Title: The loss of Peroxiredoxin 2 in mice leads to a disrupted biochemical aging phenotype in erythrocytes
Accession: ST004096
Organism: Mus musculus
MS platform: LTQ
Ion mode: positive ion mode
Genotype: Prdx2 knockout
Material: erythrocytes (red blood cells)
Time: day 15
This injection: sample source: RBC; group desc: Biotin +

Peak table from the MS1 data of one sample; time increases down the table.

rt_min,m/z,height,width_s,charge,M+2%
5.87,221.2,9.0e3,4,-,-
5.87,856.4,8.9e3,3,-,-
5.87,560.6,8.6e3,9,-,-
5.87,500.0,8.1e3,2,-,-
5.87,572.4,8.0e3,3,-,-
5.87,752.3,7.1e3,3,-,-
5.87,630.5,6.2e3,2,-,-
5.88,510.2,2.5e4,3,-,-
5.88,467.2,1.7e4,2,-,-
5.88,312.2,1.6e4,8,-,-
5.88,866.6,1.6e4,5,-,-
5.88,688.4,9.6e3,6,-,-
5.88,899.0,9.1e3,3,-,-
5.88,481.3,8.9e3,6,-,-
5.88,606.4,8.0e3,3,-,-
5.88,926.7,2.8e4,4,1,-
5.88,503.4,2.4e4,3,1,-
5.88,335.3,6.7e3,4,-,-
5.89,805.0,4.3e4,1,-,-
5.89,422.2,3.2e4,3,-,-
5.89,404.3,3.0e4,4,-,-
5.89,436.2,3.0e4,2,-,-
5.89,825.2,2.7e4,4,-,-
5.89,826.2,2.4e4,5,-,-
5.89,423.3,1.7e4,9,-,-
5.89,525.2,1.5e4,5,-,-
5.89,464.2,1.0e4,6,-,-
5.89,513.2,9.5e3,2,-,-
5.89,861.5,6.6e3,2,-,-
5.89,444.4,6.3e3,3,-,-
5.90,802.6,5.1e4,3,-,-
5.90,405.3,4.2e4,3,-,-
5.90,914.5,1.1e4,1,-,-
5.91,406.3,5.0e4,4,-,-
5.91,777.4,1.8e4,3,-,-
5.91,793.9,9.9e3,3,-,-
5.91,556.4,9.8e3,4,-,-
5.91,362.8,7.5e3,4,-,-
5.91,896.5,2.0e4,4,-,-
5.91,387.4,2.0e4,5,-,-
5.92,876.6,1.7e4,5,-,-
5.92,956.2,1.7e4,3,1,-
5.92,249.3,6.3e3,4,-,-
5.93,822.4,1.3e4,2,-,-
5.93,238.2,6.4e3,2,-,-
5.93,934.3,6.3e3,4,-,-
5.93,955.6,1.9e4,4,-,-
5.93,771.4,1.2e4,4,-,-
5.93,214.1,1.1e4,2,-,-
5.93,512.3,7.9e3,2,-,-
5.94,765.7,3.9e4,5,-,-
5.94,548.1,1.7e4,2,-,-
5.94,277.2,9.9e3,3,-,-
5.94,849.8,6.3e3,2,-,-
5.95,816.5,4.4e4,7,-,-
5.95,329.4,2.7e4,4,-,-
5.95,439.3,1.3e4,3,-,-
5.95,823.7,1.3e4,2,-,-
5.95,771.8,1.1e4,5,-,-
5.95,857.3,1.1e4,2,-,-
5.95,281.2,9.6e3,4,-,-
5.95,294.2,9.3e3,4,-,-
5.95,247.2,8.9e3,4,-,-
5.95,374.2,7.5e3,2,-,-
5.95,878.3,6.1e3,3,-,-
5.95,336.5,1.8e4,2,-,-
5.95,342.2,1.4e4,3,-,-
5.95,643.3,1.4e4,3,1,-
5.95,148.3,1.4e4,8,-,-
5.95,179.2,1.3e4,7,-,-
5.95,940.5,1.2e4,3,-,-
5.95,216.2,1.1e4,5,-,-
5.95,738.4,1.1e4,2,-,-
5.95,162.1,9.9e3,5,-,-
5.95,231.2,9.8e3,3,-,-
5.95,442.4,9.4e3,5,-,-
5.95,289.2,9.3e3,3,-,-
5.95,295.1,8.0e3,6,-,-
5.95,343.3,7.9e3,2,-,-
5.95,305.2,6.8e3,4,-,-
5.96,701.4,5.0e4,4,1,-
5.96,180.2,4.3e4,4,-,-
5.96,431.3,1.6e4,4,-,-
5.96,447.3,1.3e4,2,-,-
5.96,153.2,1.2e4,2,-,-
5.96,301.3,1.2e4,2,-,-
5.96,104.3,1.0e4,3,-,-
5.96,170.2,1.0e4,4,-,-
5.96,332.3,9.8e3,3,-,-
5.96,345.3,9.0e3,2,-,-
5.96,461.6,8.9e3,6,-,-
5.96,143.2,8.2e3,4,-,-
5.97,384.2,5.6e4,2,-,-
5.97,385.3,3.5e4,3,-,-
5.97,420.2,3.4e4,2,-,-
5.97,390.4,2.8e4,3,-,-
5.97,171.2,2.5e4,5,-,-
5.97,129.1,1.9e4,4,-,-
5.97,662.8,1.8e4,2,-,-
5.97,184.2,1.7e4,4,-,-
5.97,189.2,1.7e4,3,-,-
5.97,844.6,1.7e4,3,-,-
5.97,843.4,1.6e4,2,-,-
5.97,846.2,1.3e4,2,-,-
5.97,254.1,1.2e4,2,-,-
5.97,283.1,9.9e3,2,-,-
5.97,291.4,8.8e3,3,-,-
5.97,175.1,2.2e4,17,-,-
5.97,388.3,1.9e4,3,-,-
5.97,434.5,1.5e4,4,-,-
5.97,158.3,1.2e4,3,-,-
5.97,775.4,1.2e4,4,-,-
5.97,375.4,9.7e3,3,-,-
5.97,724.5,8.6e3,2,-,-
5.98,731.5,4.3e4,2,1,-
5.98,835.0,3.9e4,1,-,-
5.98,441.3,2.6e4,4,-,-
5.98,240.1,2.3e4,3,-,-
5.98,373.4,1.5e4,2,-,-
5.99,836.5,4.6e4,4,-,-
5.99,873.3,4.0e4,2,-,-
5.99,527.9,3.3e4,3,-,-
5.99,772.3,2.7e4,2,-,-
5.99,468.9,2.4e4,2,-,-
5.99,670.7,1.9e4,3,-,-
5.99,821.2,1.8e4,5,-,-
5.99,517.1,1.7e4,3,-,-
5.99,510.2,1.6e4,4,-,-
5.99,734.5,1.5e4,5,-,-
5.99,854.5,1.3e4,6,-,-
5.99,664.1,1.2e4,4,-,-
6.00,620.5,6.0e4,2,1,-
6.00,780.9,3.3e4,2,-,-
6.00,754.6,2.4e4,3,-,-
6.00,838.5,2.3e4,5,-,-
6.00,848.2,2.2e4,9,-,-
6.00,880.7,1.9e4,4,-,-
6.00,730.0,1.9e4,3,-,-
6.00,542.3,1.9e4,6,-,-
6.00,845.4,1.8e4,2,-,-
6.00,502.2,1.1e4,4,-,-
6.00,707.5,1.1e4,3,-,-
6.00,532.2,1.0e4,3,-,-
6.00,625.4,8.2e3,4,-,-
6.00,524.0,4.6e4,4,1,-
6.00,831.5,3.8e4,2,-,-
6.00,626.0,2.8e4,4,-,-
6.00,265.1,1.9e4,2,-,-
6.00,740.3,1.7e4,3,-,-
6.01,817.6,4.0e4,4,-,-
6.01,489.4,2.4e4,4,-,-
6.01,971.7,2.1e4,3,-,-
6.01,488.5,1.2e4,6,-,-
6.01,874.1,1.2e4,7,-,-
6.02,792.4,5.8e4,3,-,-
6.02,720.4,5.2e4,2,-,-
6.02,837.0,4.3e4,4,1,-
6.02,782.5,3.2e4,5,-,-
6.02,850.6,2.9e4,2,-,-
6.02,638.3,2.5e4,3,-,-
6.02,596.8,1.4e4,6,-,-
6.02,824.7,3.9e4,4,-,-
6.02,858.4,3.6e4,2,-,-
6.02,847.6,2.5e4,3,-,-
6.02,666.1,1.5e4,3,-,-
6.02,666.5,1.0e4,3,-,-
6.03,440.1,4.8e4,7,-,-
6.03,745.3,4.2e4,6,-,-
6.03,526.3,2.5e4,2,1,-
6.03,780.2,2.4e4,4,-,-
6.03,459.2,2.3e4,4,-,-
6.03,723.5,1.5e4,7,-,-
6.03,704.9,8.0e3,3,-,-
6.04,834.8,4.1e4,6,-,-
6.04,303.5,1.3e4,2,-,-
6.04,591.5,9.4e3,4,-,-
6.04,130.2,5.0e4,7,-,-
6.04,364.5,4.9e4,4,1,21
6.04,672.1,2.5e4,2,-,-
6.04,533.4,2.3e4,4,-,-
6.04,797.8,2.1e4,4,-,-
6.04,839.7,2.0e4,2,-,-
6.04,823.4,1.7e4,4,-,-
6.04,341.3,1.1e4,7,-,-
6.04,841.7,1.1e4,3,-,-
6.04,233.3,9.6e3,2,-,-
6.04,476.3,6.8e3,3,-,-
6.05,399.3,4.0e4,11,-,-
6.05,722.8,2.5e4,6,-,-
6.05,507.8,1.5e4,4,-,-
6.05,822.2,1.3e4,4,-,-
6.05,999.0,1.3e4,2,-,-
6.05,351.0,8.0e3,3,-,-
6.05,551.8,7.4e3,3,-,-
6.05,935.4,6.7e3,2,-,-
6.05,566.1,6.3e3,2,-,-
6.06,836.1,5.7e4,7,-,-
6.06,721.5,2.4e4,3,-,-
6.06,172.3,1.8e4,2,-,-
6.06,634.8,1.5e4,3,-,-
6.06,449.2,1.4e4,3,-,-
6.06,369.5,1.0e4,2,-,-
6.06,886.5,9.4e3,2,-,-
6.06,331.4,8.4e3,2,-,-
6.06,657.6,8.0e3,3,-,-
6.06,133.1,2.9e4,5,-,-
6.06,160.3,2.6e4,13,-,-
6.06,346.2,1.6e4,15,-,-
6.06,467.4,1.6e4,4,-,-
6.06,857.5,1.5e4,3,-,-
6.06,287.3,1.4e4,5,-,-
6.06,755.5,1.3e4,4,-,-
6.06,349.3,9.2e3,3,-,-
6.06,216.1,9.2e3,2,-,-
6.06,105.1,7.8e3,2,-,-
6.07,129.1,3.0e4,12,-,-
6.07,824.4,1.9e4,3,-,-
6.07,479.1,1.6e4,3,-,-
6.07,348.2,1.4e4,12,-,-
6.07,884.0,1.3e4,4,-,-
6.07,378.3,1.2e4,10,-,-
6.07,725.7,1.2e4,3,-,-
6.07,262.1,1.2e4,5,-,-
6.07,622.4,1.1e4,2,-,-
6.07,134.2,9.7e3,5,-,-
6.07,214.2,7.9e3,3,-,-
6.07,601.1,7.5e3,3,-,-
6.08,780.5,5.3e4,3,1,-
6.08,329.5,4.5e4,3,-,-
6.08,405.2,3.0e4,6,-,-
6.08,336.9,2.5e4,2,-,-
6.08,718.2,2.2e4,6,-,-
6.08,326.3,2.1e4,1,-,-
6.08,450.0,1.4e4,4,-,-
6.08,849.6,1.4e4,4,-,-
6.08,530.5,1.4e4,2,-,-
6.08,527.6,1.3e4,2,-,-
6.08,866.9,1.1e4,5,-,-
6.08,665.4,9.4e3,4,-,-
6.09,774.5,4.1e4,8,-,-
6.09,823.6,1.9e4,4,-,-
6.09,652.3,1.8e4,4,-,-
6.09,271.0,1.3e4,3,-,-
6.09,778.3,1.2e4,3,-,-
6.09,276.1,1.1e4,5,-,-
6.09,879.5,1.0e4,4,-,-
6.09,266.2,1.0e4,3,-,-
6.09,482.1,9.9e3,3,-,-
6.09,451.2,9.4e3,4,-,-
6.09,593.2,9.0e3,5,-,-
6.09,390.4,4.9e4,3,-,-
6.09,323.6,4.8e4,11,-,-
6.09,194.3,4.3e4,4,-,-
6.09,843.3,3.4e4,5,1,-
6.09,814.5,3.3e4,4,-,-
6.09,770.4,3.1e4,4,1,-
6.09,815.6,3.1e4,4,-,-
6.09,367.4,2.5e4,8,-,-
6.09,439.4,2.4e4,4,-,-
6.09,791.6,2.3e4,9,-,-
6.09,730.4,2.1e4,5,1,-
6.09,523.1,1.7e4,3,-,-
6.09,404.3,1.6e4,4,-,-
6.09,783.4,1.4e4,3,-,-
6.09,318.1,1.2e4,3,-,-
6.09,868.7,1.0e4,5,-,-
6.09,253.2,1.0e4,5,-,-
6.09,556.0,9.5e3,4,-,-
6.09,679.5,9.1e3,3,-,-
6.09,674.1,7.8e3,4,-,-
6.10,752.3,5.4e4,4,1,-
6.10,468.1,3.7e4,3,1,-
6.10,824.9,3.6e4,2,-,-
6.10,432.4,3.3e4,14,-,-
6.10,818.5,3.0e4,5,-,-
6.10,833.5,3.0e4,3,-,-
6.10,490.2,2.9e4,4,1,-
6.10,846.0,2.9e4,3,-,-
6.10,436.3,2.8e4,2,-,-
6.10,406.2,2.4e4,6,-,-
6.10,860.7,2.2e4,4,1,-
6.10,661.9,2.1e4,4,-,-
6.10,898.5,2.0e4,5,-,-
6.10,845.1,1.9e4,4,-,-
6.10,849.0,1.7e4,5,-,-
6.10,773.7,1.5e4,7,-,-
6.10,437.4,1.5e4,3,-,-
6.10,319.3,1.3e4,9,-,-
6.10,371.3,1.1e4,6,-,-
6.10,618.1,9.0e3,4,-,-
6.10,592.6,6.3e3,4,-,-
6.10,431.3,5.5e4,3,-,-
6.10,646.7,4.6e4,3,-,-
6.10,425.3,4.6e4,2,-,-
6.10,302.9,3.4e4,2,-,-
6.10,818.2,2.8e4,3,-,-
6.10,842.7,2.8e4,4,-,-
6.10,850.2,2.1e4,7,-,-
6.10,777.4,2.0e4,4,-,-
6.10,691.3,2.0e4,5,-,-
6.10,322.0,1.9e4,4,-,-
6.10,851.5,1.9e4,4,-,-
6.10,839.2,1.9e4,4,-,-
6.10,725.3,1.7e4,2,-,-
6.10,703.4,1.7e4,4,-,-
6.10,474.2,1.6e4,5,-,-
6.10,894.5,1.5e4,3,-,-
6.10,631.2,1.4e4,5,-,-
6.10,522.2,1.4e4,5,-,-
6.10,438.3,8.1e3,2,-,-
6.11,681.3,3.4e4,4,-,-
6.11,839.9,2.7e4,3,-,-
6.11,317.6,2.6e4,4,-,-
6.11,334.8,2.0e4,2,-,-
6.11,822.6,2.0e4,6,-,-
6.11,717.1,1.9e4,3,-,-
6.11,319.6,1.7e4,9,-,-
6.11,550.5,1.4e4,5,-,-
6.11,315.0,1.2e4,2,-,-
6.11,446.5,1.1e4,2,-,-
6.11,444.3,8.9e3,2,-,-
6.12,322.9,3.9e4,5,-,-
6.12,334.0,3.1e4,9,-,-
6.12,775.4,2.5e4,6,-,-
6.12,533.2,1.6e4,4,-,-
6.12,357.3,1.3e4,8,-,-
6.12,660.1,1.3e4,5,-,-
6.12,343.1,9.8e3,4,-,-
6.12,302.2,3.4e4,3,-,-
6.12,897.5,2.5e4,4,-,-
6.12,316.1,2.1e4,8,-,-
6.12,381.3,1.9e4,11,-,-
6.12,863.0,1.7e4,6,-,-
6.12,321.5,1.7e4,3,-,-
6.12,214.2,1.5e4,7,-,-
6.12,780.2,1.3e4,3,-,-
6.12,159.2,1.2e4,9,-,-
6.12,914.1,1.1e4,4,-,-
6.12,521.3,9.8e3,4,-,-
6.12,690.1,9.6e3,6,-,-
6.13,776.4,4.0e4,5,-,-
6.13,659.5,3.2e4,3,-,-
6.13,540.3,2.8e4,8,1,-
6.13,289.2,2.3e4,2,-,-
6.13,734.5,1.8e4,6,-,-
6.13,536.2,1.8e4,3,-,-
6.13,509.6,1.6e4,5,-,-
6.13,886.3,1.2e4,12,-,-
6.13,366.1,1.2e4,4,-,-
6.13,645.3,1.1e4,6,-,-
6.13,922.3,7.7e3,2,-,-
6.14,330.8,5.9e4,12,-,-
6.14,526.2,4.1e4,5,-,-
6.14,747.4,3.3e4,8,-,-
6.14,192.0,3.1e4,8,-,-
6.14,802.9,3.0e4,3,-,-
6.14,798.1,2.4e4,4,-,-
6.14,637.4,2.3e4,3,-,-
6.14,352.4,2.2e4,3,-,-
6.14,783.6,2.0e4,3,-,-
6.14,236.1,2.0e4,10,-,-
6.14,538.2,1.9e4,7,-,-
6.14,862.4,1.6e4,6,-,-
6.15,428.1,4.2e4,3,-,-
6.15,638.1,2.8e4,3,-,-
6.15,860.2,2.4e4,3,-,-
6.15,721.0,2.3e4,3,-,-
6.15,309.0,2.1e4,5,-,-
6.15,342.4,2.0e4,4,-,-
6.15,878.4,2.0e4,8,-,-
6.15,652.5,1.6e4,3,-,-
6.15,696.3,1.4e4,4,-,-
6.15,840.9,1.2e4,5,-,-
6.15,252.1,1.1e4,9,-,-
6.15,800.5,4.7e4,8,-,-
6.15,594.1,4.7e4,2,-,-
6.15,323.3,3.8e4,5,-,-
6.15,322.4,3.4e4,8,-,-
6.15,896.4,3.4e4,4,-,-
6.15,332.1,3.3e4,7,-,-
6.15,413.8,3.2e4,7,-,-
6.15,858.4,3.2e4,3,-,-
6.15,332.9,2.9e4,13,-,-
6.15,405.6,2.8e4,4,-,-
6.15,467.0,2.6e4,4,-,-
6.15,450.1,2.1e4,3,-,-
6.15,489.4,2.1e4,2,-,-
6.15,874.5,2.0e4,8,1,-
6.15,584.3,2.0e4,6,-,-
6.15,782.3,1.5e4,7,-,-
6.15,264.1,9.5e3,9,-,-
6.16,304.2,5.8e4,2,-,-
6.16,312.3,5.4e4,3,-,-
6.16,746.4,4.9e4,5,-,-
6.16,593.4,4.9e4,2,-,-
6.16,404.7,3.9e4,3,-,-
6.16,406.6,3.4e4,6,-,-
6.16,427.2,3.2e4,6,-,-
6.16,415.1,3.1e4,2,-,-
6.16,547.3,3.0e4,7,1,-
